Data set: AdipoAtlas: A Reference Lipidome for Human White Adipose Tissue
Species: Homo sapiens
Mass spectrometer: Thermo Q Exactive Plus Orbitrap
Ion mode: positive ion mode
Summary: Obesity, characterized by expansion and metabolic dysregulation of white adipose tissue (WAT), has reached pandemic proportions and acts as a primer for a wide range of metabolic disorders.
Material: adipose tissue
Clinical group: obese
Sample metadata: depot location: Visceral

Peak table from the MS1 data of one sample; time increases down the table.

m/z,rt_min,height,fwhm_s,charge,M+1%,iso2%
673.412,9.72,4.1e5,46,-,-,-
223.097,9.73,2.7e5,9,-,-,-
199.039,9.74,8.6e5,5,-,-,-
165.051,9.75,2.1e6,24,-,-,-
255.227,9.75,1.6e6,6,1,14,-
180.979,9.75,8.8e5,2,-,-,-
210.059,9.75,8.4e5,244,-,-,-
454.619,9.75,2.6e5,37,-,-,-
158.013,9.76,1.4e6,4,-,-,-
180.979,9.77,8.4e5,2,-,-,-
246.170,9.77,4.4e5,8,1,14,-
199.189,9.79,8.9e5,4,1,9,-
156.079,9.80,2.3e5,8,-,-,-
212.074,9.83,1.4e6,4,-,-,-
175.985,9.83,1.2e6,6,-,-,-
180.979,9.83,8.8e5,10,-,-,-
616.391,9.83,2.6e5,20,1,43,-
629.386,9.83,2.5e5,20,-,-,-
199.189,9.83,9.9e5,5,-,-,-
454.284,9.83,3.3e5,26,-,-,-
199.039,9.84,9.5e5,4,-,-,-
628.383,9.87,8.4e5,22,2,59,-
159.970,9.89,1.7e6,6,-,-,-
175.985,9.89,1.2e6,5,-,-,-
162.969,9.89,3.9e5,4,-,-,-
175.985,9.94,1.1e6,3,-,-,-
223.097,9.94,2.4e5,9,-,-,-
211.013,9.96,1.4e6,35,-,-,-
199.189,9.96,9.8e5,11,-,-,-
158.154,9.96,5.6e5,8,-,-,-
199.039,9.98,9.3e5,8,-,-,-
182.032,9.98,3.8e5,40,1,7,-
672.409,9.99,1.4e6,47,2,63,-
162.969,10.00,4.6e5,32,-,-,-
175.985,10.05,1.2e6,7,-,-,-
199.039,10.06,8.2e5,4,-,-,-
175.985,10.08,1.2e6,7,-,-,-
158.154,10.08,5.7e5,6,-,-,-
159.970,10.09,1.7e6,30,-,-,-
578.339,10.09,7.9e5,7,1,27,-
695.425,10.09,2.9e5,44,-,-,-
158.013,10.10,1.6e6,24,-,-,-
212.074,10.10,1.6e6,16,-,-,-
159.031,10.10,3.6e5,59,-,-,-
503.294,10.13,4.9e5,78,-,-,-
177.055,10.13,4.8e5,47,-,-,-
235.173,10.14,9.2e5,6,1,15,-
180.979,10.15,8.9e5,13,-,-,-
199.039,10.15,9.8e5,4,-,-,-
694.924,10.15,6.6e5,47,-,-,-
468.960,10.15,5.7e5,35,3,58,-
232.155,10.15,5.1e5,7,1,16,-
638.404,10.15,2.8e5,20,2,54,-
165.051,10.16,2.1e6,21,1,14,-
211.013,10.16,1.5e6,13,-,-,-
199.189,10.16,9.6e5,6,-,-,-
158.154,10.16,5.6e5,3,-,-,-
662.360,10.16,2.1e5,11,1,46,-
212.074,10.20,1.6e6,5,-,-,-
175.985,10.20,1.3e6,4,-,-,-
198.989,10.21,2.7e5,105,-,-,-
214.098,10.23,2.0e5,4,-,-,-
503.796,10.24,2.4e5,37,-,-,-
199.189,10.25,9.1e5,5,1,7,-
194.118,10.25,2.7e5,3,-,-,-
199.039,10.27,9.1e5,11,-,-,-
651.399,10.28,2.3e5,16,-,-,-
212.074,10.30,1.5e6,7,-,-,-
175.985,10.30,1.2e6,5,-,-,-
694.422,10.31,1.0e6,45,-,-,-
650.396,10.32,8.1e5,21,2,61,-
194.118,10.32,3.9e5,4,-,-,-
184.003,10.34,3.5e5,84,-,-,-
202.994,10.34,4.3e5,28,-,-,-
469.628,10.35,1.9e5,39,-,-,-
177.981,10.36,5.3e5,24,-,-,-
194.118,10.36,4.0e5,3,-,-,-
160.023,10.36,2.2e5,17,-,-,-
180.979,10.37,8.4e5,5,-,-,-
161.968,10.37,2.9e5,47,-,-,-
199.039,10.39,1.1e6,3,-,-,-
212.074,10.40,1.5e6,6,-,-,-
175.985,10.40,1.2e6,4,-,-,-
159.970,10.43,1.6e6,3,-,-,-
660.417,10.43,2.2e5,30,2,79,-
194.118,10.44,4.8e5,6,-,-,-
211.013,10.45,1.7e6,17,-,-,-
180.979,10.45,8.7e5,19,-,-,-
166.052,10.46,3.1e5,11,-,-,-
212.074,10.47,1.5e6,11,-,-,-
193.986,10.47,5.4e5,52,-,-,-
175.985,10.47,1.2e6,5,-,-,-
194.118,10.48,4.9e5,7,-,-,-
211.013,10.49,1.7e6,3,-,-,-
199.039,10.50,9.1e5,10,-,-,-
622.365,10.50,4.6e5,6,1,26,-
165.051,10.51,2.2e6,8,-,-,-
483.970,10.51,4.4e5,43,3,52,-
199.189,10.54,9.5e5,9,1,6,-
483.635,10.54,5.9e5,43,-,-,-
211.013,10.55,1.8e6,7,-,-,-
218.139,10.55,2.9e5,2,-,-,-
170.027,10.55,2.1e5,73,-,-,-
362.210,10.58,4.1e5,8,2,36,-
175.985,10.60,1.3e6,14,-,-,-
218.139,10.60,1.1e6,7,1,12,-
194.118,10.60,5.7e5,11,-,-,-
221.158,10.60,4.3e5,7,1,13,-
165.051,10.63,2.1e6,3,-,-,-
193.986,10.63,6.3e5,16,-,-,-
210.029,10.63,3.5e5,100,-,-,-
673.412,10.63,2.0e5,16,-,-,-
717.438,10.65,2.0e5,28,-,-,-
333.941,10.66,4.1e5,99,-,-,-
716.435,10.66,6.8e5,45,2,69,-
525.307,10.66,5.3e5,77,-,-,-
167.049,10.66,3.7e5,172,-,-,-
211.013,10.67,1.9e6,4,-,-,-
672.409,10.67,6.8e5,20,2,63,-
682.430,10.67,1.9e5,27,1,32,-
184.003,10.68,3.1e5,39,-,-,-
159.031,10.70,3.3e5,18,-,-,-
171.149,10.71,5.7e5,30,-,-,-
199.189,10.74,9.5e5,5,1,7,-
180.979,10.75,8.1e5,2,-,-,-
158.154,10.76,6.1e5,14,-,-,-
258.170,10.78,3.4e5,7,-,-,-
180.979,10.79,8.3e5,5,-,-,-
175.985,10.84,1.3e6,5,-,-,-
211.013,10.85,1.9e6,9,-,-,-
158.013,10.85,1.7e6,54,-,-,-
194.118,10.85,5.8e5,12,-,-,-
525.809,10.85,2.9e5,63,2,41,-
159.970,10.86,1.8e6,18,-,-,-
193.986,10.86,6.8e5,16,-,-,-
199.039,10.87,8.5e5,3,-,-,-
177.055,10.87,4.7e5,44,-,-,-
211.013,10.89,2.0e6,3,-,-,-
180.979,10.89,8.3e5,3,-,-,-
342.213,10.90,4.1e5,6,2,33,-
159.031,10.90,3.3e5,50,-,-,-
165.051,10.92,2.3e6,27,-,-,-
199.039,10.92,9.1e5,5,-,-,-
211.013,10.93,2.0e6,6,-,-,-
180.979,10.93,8.2e5,2,-,-,-
498.645,10.93,4.1e5,42,-,-,-
229.155,10.93,2.5e5,8,-,-,-
175.985,10.94,1.3e6,6,-,-,-
161.968,10.97,2.9e5,16,-,-,-
384.223,10.98,4.6e5,8,2,33,-
180.979,11.00,8.3e5,9,-,-,-
210.059,11.01,8.0e5,59,-,-,-
159.970,11.03,1.6e6,8,-,-,-
175.985,11.03,1.2e6,4,-,-,-
256.965,11.03,2.7e5,177,-,-,-
468.960,11.03,2.6e5,19,-,-,-
158.154,11.04,5.1e5,3,-,-,-
694.422,11.04,4.9e5,21,2,72,-
738.950,11.05,3.0e5,42,1,18,-
199.039,11.06,9.9e5,7,-,-,-
175.975,11.08,3.4e5,85,-,-,-
199.189,11.10,9.6e5,26,1,8,-
738.448,11.10,3.9e5,44,-,-,-
498.310,11.11,5.9e5,44,-,-,-
207.142,11.12,7.8e5,7,1,12,-
194.118,11.14,2.2e6,9,1,10,-
212.074,11.14,1.5e6,38,-,-,-
159.970,11.15,1.7e6,11,-,-,-
161.968,11.16,2.8e5,4,-,-,-
498.979,11.19,2.1e5,17,3,47,-
180.979,11.20,8.0e5,16,-,-,-
193.986,11.21,6.8e5,13,-,-,-
177.981,11.21,5.2e5,42,-,-,-
193.986,11.24,7.4e5,2,-,-,-
158.154,11.24,5.7e5,8,-,-,-
199.039,11.25,9.3e5,9,-,-,-
315.964,11.25,3.8e5,197,-,-,-
200.023,11.25,2.4e5,214,-,-,-
211.013,11.26,2.3e6,18,-,-,-
379.991,11.26,3.7e5,83,-,-,-
274.975,11.26,2.2e5,161,-,-,-
397.018,11.27,2.6e5,84,-,-,-
364.225,11.28,4.5e5,6,2,35,-
175.985,11.29,1.2e6,4,-,-,-
160.023,11.29,2.5e5,15,-,-,-
237.911,11.29,1.9e5,179,-,-,-
199.189,11.30,9.8e5,9,-,-,-
483.970,11.32,2.6e5,20,-,-,-
203.033,11.32,2.1e5,231,-,-,-
211.013,11.33,2.3e6,2,-,-,-
199.039,11.33,8.7e5,2,-,-,-
175.985,11.34,1.2e6,6,-,-,-
199.039,11.36,8.8e5,3,-,-,-
406.236,11.36,4.1e5,8,-,-,-
167.049,11.36,3.7e5,59,-,-,-
527.996,11.36,3.1e5,25,-,-,-
218.975,11.37,2.5e5,58,-,-,-
193.986,11.38,7.9e5,4,-,-,-
297.991,11.38,4.1e5,163,-,-,-
175.975,11.38,3.8e5,15,-,-,-
